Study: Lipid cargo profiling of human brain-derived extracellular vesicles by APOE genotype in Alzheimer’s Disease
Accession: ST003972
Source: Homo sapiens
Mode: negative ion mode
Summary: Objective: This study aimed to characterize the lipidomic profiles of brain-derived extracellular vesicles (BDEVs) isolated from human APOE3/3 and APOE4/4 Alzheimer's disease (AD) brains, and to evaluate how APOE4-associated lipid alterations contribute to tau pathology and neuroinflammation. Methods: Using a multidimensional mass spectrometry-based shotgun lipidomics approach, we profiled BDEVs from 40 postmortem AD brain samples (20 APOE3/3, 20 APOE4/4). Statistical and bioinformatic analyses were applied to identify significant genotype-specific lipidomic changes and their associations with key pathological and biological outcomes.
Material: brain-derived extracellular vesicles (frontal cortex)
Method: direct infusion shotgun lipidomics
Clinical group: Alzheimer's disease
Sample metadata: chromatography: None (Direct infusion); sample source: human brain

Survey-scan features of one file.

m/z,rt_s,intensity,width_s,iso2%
735.521,84,6.2e4,8,-
637.355,84,6.0e4,5,-
632.492,84,5.7e4,4,-
890.534,84,5.2e4,4,-
720.861,84,6.6e4,2,-
710.973,84,6.1e4,4,-
773.553,84,5.9e4,4,-
762.506,85,5.9e4,9,-
744.954,85,5.7e4,6,-
883.517,86,6.0e4,11,-
934.943,86,6.0e4,4,-
805.503,86,5.4e4,7,-
797.534,87,6.6e4,2,-
788.583,87,5.2e4,12,-
692.379,87,6.3e4,6,-
827.522,88,6.2e4,8,-
760.551,88,5.7e4,3,-
792.938,88,5.4e4,4,-
912.569,89,6.5e4,2,-
844.948,89,5.8e4,4,-
687.608,89,6.4e4,8,-
720.860,89,5.4e4,4,-
893.537,90,6.5e4,4,-
745.523,90,6.4e4,20,-
901.628,90,5.2e4,7,-
648.352,91,6.3e4,5,-
676.383,91,6.1e4,9,-
744.954,91,5.6e4,9,-
694.957,91,5.6e4,8,-
892.646,92,6.2e4,3,-
733.489,92,6.0e4,4,-
678.363,92,6.4e4,12,-
601.461,92,6.2e4,4,-
580.363,92,5.8e4,4,-
874.545,92,5.1e4,6,-
710.973,93,6.6e4,4,-
587.319,93,6.2e4,11,-
799.532,93,6.1e4,15,-
850.637,94,5.8e4,4,-
875.678,95,6.6e4,12,-
724.529,95,6.3e4,12,-
883.518,95,6.7e4,6,-
930.500,95,5.5e4,6,-
819.616,96,6.6e4,8,-
632.492,96,5.9e4,5,-
853.509,96,6.7e4,10,-
652.480,96,6.0e4,5,-
805.503,97,6.6e4,6,-
792.938,97,6.6e4,4,-
773.554,97,6.5e4,4,-
562.315,97,6.4e4,4,-
647.466,97,6.4e4,5,-
936.843,97,6.2e4,19,-
842.934,97,6.2e4,10,-
740.482,98,6.2e4,8,-
857.540,98,5.8e4,4,-
720.861,98,5.0e4,7,-
735.521,98,5.8e4,7,-
657.504,98,5.7e4,8,-
715.570,99,5.3e4,6,-
804.955,100,5.8e4,4,-
751.527,100,5.8e4,2,-
859.523,101,6.4e4,6,-
694.957,101,5.6e4,6,-
668.379,101,5.6e4,5,-
595.227,101,5.5e4,5,-
832.513,104,6.6e4,13,-
575.445,104,6.4e4,5,-
727.529,104,6.3e4,7,-
819.615,105,6.7e4,4,-
779.544,105,6.3e4,6,-
950.533,105,6.2e4,8,-
763.570,105,6.1e4,6,-
874.609,105,6.1e4,9,-
735.521,105,6.0e4,5,-
704.379,105,5.9e4,4,-
581.249,105,6.6e4,28,-
883.518,105,6.5e4,6,-
696.374,105,6.5e4,3,-
718.540,105,5.8e4,6,-
817.505,105,5.3e4,4,-
858.624,106,6.3e4,6,-
562.315,106,6.3e4,6,-
687.608,107,6.0e4,5,-
638.368,108,5.1e4,2,-
710.472,108,6.4e4,7,-
678.436,108,6.3e4,4,-
758.492,108,5.8e4,4,-
835.569,109,6.6e4,9,-
591.403,109,5.4e4,8,-
585.435,109,6.6e4,7,-
779.543,109,6.2e4,4,-
745.522,110,6.6e4,10,-
930.500,110,6.6e4,3,-
660.955,110,5.4e4,3,-
862.609,111,6.5e4,4,-
821.517,111,6.0e4,5,-
562.315,111,6.6e4,16,-
692.378,111,5.8e4,7,-
756.518,111,5.8e4,4,-
648.352,111,5.1e4,4,-
912.488,113,6.3e4,6,-
915.644,113,6.1e4,9,-
694.957,114,5.6e4,6,-
794.505,114,5.5e4,8,-
915.526,115,6.7e4,5,-
912.525,115,5.6e4,6,-
805.503,115,6.3e4,8,-
668.379,115,6.1e4,7,-
819.615,116,6.5e4,10,-
788.583,116,5.9e4,25,-
836.619,116,5.8e4,3,-
744.491,116,5.6e4,6,-
797.534,116,6.6e4,7,-
986.937,116,6.5e4,3,-
769.519,116,6.3e4,4,-
657.505,116,5.8e4,5,-
811.569,116,5.3e4,3,-
874.546,117,6.7e4,4,-
592.949,117,6.4e4,5,-
752.535,117,6.0e4,4,-
817.504,117,5.5e4,5,-
880.609,117,5.1e4,4,-
585.435,117,5.4e4,5,-
936.843,118,6.5e4,7,-
720.860,118,6.4e4,9,-
815.528,118,6.1e4,5,-
632.492,118,5.8e4,6,-
574.496,118,5.8e4,4,-
839.642,118,6.7e4,5,-
678.363,118,6.3e4,11,-
580.363,118,5.9e4,5,-
648.352,118,5.2e4,5,-
935.670,119,6.0e4,5,-
587.319,119,5.9e4,14,-
912.489,119,5.6e4,13,-
853.508,120,5.6e4,6,-
826.559,121,5.9e4,4,-
660.554,122,6.3e4,7,-
584.518,122,6.2e4,8,-
733.491,122,5.9e4,4,-
632.492,122,5.9e4,4,-
732.482,122,5.8e4,3,-
709.442,123,6.5e4,15,-
674.368,123,5.4e4,6,-
609.456,123,5.1e4,5,-
807.553,123,6.6e4,11,-
835.569,125,6.7e4,15,-
805.543,125,5.9e4,10,-
815.527,126,6.5e4,3,-
819.616,126,5.7e4,8,-
626.324,127,6.7e4,5,-
872.531,127,6.1e4,10,-
745.523,127,5.9e4,3,-
817.505,127,5.7e4,10,-
950.570,128,6.3e4,10,-
922.657,128,5.9e4,6,-
707.539,128,4.8e4,6,-
581.424,128,6.7e4,4,-
841.539,128,6.2e4,5,-
874.609,128,5.5e4,4,-
724.529,128,5.1e4,10,-
591.403,128,5.1e4,10,-
871.535,129,4.5e4,5,-
740.482,129,6.2e4,3,-
853.847,129,5.9e4,7,-
821.518,130,6.6e4,5,-
653.493,130,6.2e4,10,-
727.529,130,6.1e4,7,-
682.574,130,6.0e4,9,-
868.608,130,5.8e4,11,-
638.368,130,5.7e4,6,-
678.435,130,5.5e4,9,-
832.514,130,6.7e4,4,-
674.368,130,6.2e4,16,-
637.355,130,5.8e4,7,-
877.509,132,5.0e4,6,-
831.524,132,4.8e4,6,-
965.525,132,4.7e4,4,-
713.373,132,4.3e4,3,-
915.644,134,5.8e4,5,-
799.533,134,5.7e4,3,-
839.642,134,6.6e4,4,-
804.956,134,6.5e4,5,-
845.611,134,6.0e4,14,-
857.540,134,5.2e4,3,-
765.553,134,5.0e4,5,-
687.608,135,5.4e4,6,-
678.363,135,5.4e4,7,-
729.564,135,5.3e4,6,-
773.554,135,4.6e4,4,-
950.570,136,6.7e4,10,-
620.357,136,5.2e4,5,-
868.499,136,4.9e4,5,-
703.520,136,4.4e4,7,-
877.628,136,6.7e4,15,-
823.628,136,6.3e4,5,-
653.493,136,5.5e4,4,-
779.543,136,5.2e4,3,-
581.249,137,6.3e4,10,-
